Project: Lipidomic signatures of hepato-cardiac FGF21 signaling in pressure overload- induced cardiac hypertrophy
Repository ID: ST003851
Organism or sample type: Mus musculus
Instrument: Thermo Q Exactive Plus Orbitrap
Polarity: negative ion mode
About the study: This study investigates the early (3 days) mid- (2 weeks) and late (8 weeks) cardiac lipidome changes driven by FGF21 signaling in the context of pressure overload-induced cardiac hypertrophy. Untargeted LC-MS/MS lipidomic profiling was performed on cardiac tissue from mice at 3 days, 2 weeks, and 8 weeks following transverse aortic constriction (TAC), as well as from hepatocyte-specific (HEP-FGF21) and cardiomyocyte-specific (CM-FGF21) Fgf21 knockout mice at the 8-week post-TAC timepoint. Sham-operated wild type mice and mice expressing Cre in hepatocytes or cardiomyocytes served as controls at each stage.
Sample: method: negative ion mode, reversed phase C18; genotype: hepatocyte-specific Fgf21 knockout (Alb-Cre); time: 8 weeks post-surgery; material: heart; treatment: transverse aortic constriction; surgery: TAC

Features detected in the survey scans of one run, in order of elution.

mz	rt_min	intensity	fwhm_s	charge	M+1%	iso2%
366.807	12.40	8.4e4	21	-	-	-
200.850	12.41	1.7e5	115	-	-	-
245.903	12.41	9.3e4	20	-	-	-
161.893	12.43	3.7e5	22	-	-	-
796.588	12.43	8.0e4	16	-	-	-
176.858	12.44	7.7e4	6	-	-	-
160.885	12.45	2.0e5	222	-	-	-
740.561	12.45	8.0e4	13	-	-	-
248.826	12.51	4.0e5	120	-	-	-
816.613	12.51	9.2e4	22	-	-	-
197.856	12.51	8.6e4	112	-	-	-
215.845	12.51	7.9e4	30	-	-	-
397.031	12.51	5.9e4	8	-	-	-
846.624	12.52	3.8e5	30	1	55	-
332.856	12.53	2.0e5	116	-	-	-
259.901	12.53	8.6e4	111	-	-	-
176.858	12.53	6.7e4	6	-	-	-
609.558	12.56	1.4e5	19	-	-	-
861.594	12.56	8.8e4	17	-	-	-
848.631	12.56	6.3e4	31	-	-	-
903.505	12.58	8.8e4	11	-	-	-
473.283	12.58	7.0e4	16	-	-	-
805.586	12.59	2.7e5	14	-	-	-
870.564	12.59	8.0e4	16	-	-	-
183.855	12.60	6.9e4	16	-	-	-
335.857	12.61	2.5e5	114	-	-	-
178.858	12.61	1.4e5	4	-	-	-
247.824	12.61	1.3e5	103	-	-	-
243.815	12.61	6.3e4	63	-	-	-
334.856	12.62	4.0e5	117	-	-	-
258.901	12.62	3.1e5	121	-	-	-
951.506	12.62	2.3e5	11	1	67	31
902.502	12.62	1.5e5	12	-	-	-
304.866	12.62	1.4e5	110	-	-	-
839.620	12.62	1.4e5	15	1	44	-
950.507	12.62	1.1e5	13	-	-	-
176.858	12.62	1.1e5	7	-	-	-
610.561	12.62	8.5e4	14	-	-	-
1141.845	12.62	6.3e4	17	1	91	-
581.527	12.62	6.2e4	54	-	-	-
423.008	12.62	6.0e4	84	-	-	-
843.594	12.64	1.7e5	18	1	65	-
230.988	12.64	6.8e4	11	-	-	-
241.825	12.65	8.7e4	57	-	-	-
301.866	12.65	8.4e4	109	-	-	-
298.867	12.65	8.1e4	62	-	-	-
806.590	12.65	6.2e4	16	-	-	-
222.878	12.68	3.3e5	209	-	-	-
212.997	12.68	6.2e4	4	-	-	-
227.907	12.69	1.7e5	114	-	-	-
202.856	12.69	1.2e5	110	-	-	-
391.003	12.69	5.9e4	23	-	-	-
723.536	12.70	6.0e4	22	-	-	-
338.858	12.71	2.6e5	117	1	15	-
243.953	12.71	8.3e4	31	-	-	-
235.931	12.75	6.1e4	173	-	-	-
333.857	12.76	4.0e5	117	-	-	-
176.858	12.76	7.6e4	7	-	-	-
163.887	12.77	1.9e5	221	-	-	-
245.004	12.77	6.7e4	39	-	-	-
180.972	12.80	6.7e4	25	-	-	-
158.885	12.81	2.9e5	215	-	-	-
218.877	12.81	1.2e5	4	-	-	-
624.558	12.81	1.2e5	12	1	45	-
161.893	12.82	3.8e5	25	-	-	-
198.864	12.82	2.3e5	117	-	-	-
240.911	12.82	1.1e5	104	-	-	-
158.892	12.83	3.7e5	213	-	-	-
216.853	12.83	2.1e5	116	-	-	-
178.858	12.83	1.7e5	5	-	-	-
230.988	12.83	6.0e4	7	-	-	-
306.868	12.83	5.9e4	55	-	-	-
216.879	12.85	2.4e5	210	-	-	-
178.977	12.85	5.9e4	16	-	-	-
219.878	12.86	2.1e5	210	-	-	-
218.877	12.87	1.3e5	6	-	-	-
176.858	12.90	7.0e4	7	-	-	-
195.854	12.92	8.6e4	25	-	-	-
239.817	12.92	6.0e4	54	-	-	-
330.858	12.95	2.7e5	28	-	-	-
207.878	12.95	2.1e5	61	-	-	-
173.881	12.95	1.5e5	19	-	-	-
341.885	12.95	1.5e5	23	-	-	-
218.877	12.95	1.2e5	5	-	-	-
201.879	12.95	1.2e5	61	-	-	-
236.841	12.95	1.0e5	27	-	-	-
303.866	12.95	6.2e4	11	-	-	-
792.613	12.96	1.6e5	31	-	-	-
190.858	12.96	1.3e5	28	-	-	-
197.851	12.96	1.0e5	24	-	-	-
192.855	12.97	8.3e4	33	-	-	-
209.880	12.97	8.2e4	32	-	-	-
152.910	12.97	6.6e4	14	-	-	-
293.180	12.99	7.6e4	9	-	-	-
656.584	12.99	6.8e4	6	-	-	-
249.892	13.00	1.2e5	13	-	-	-
209.822	13.00	6.1e4	21	-	-	-
171.884	13.01	3.5e5	28	-	-	-
479.034	13.01	8.7e4	47	-	-	-
858.624	13.01	6.2e4	13	-	-	-
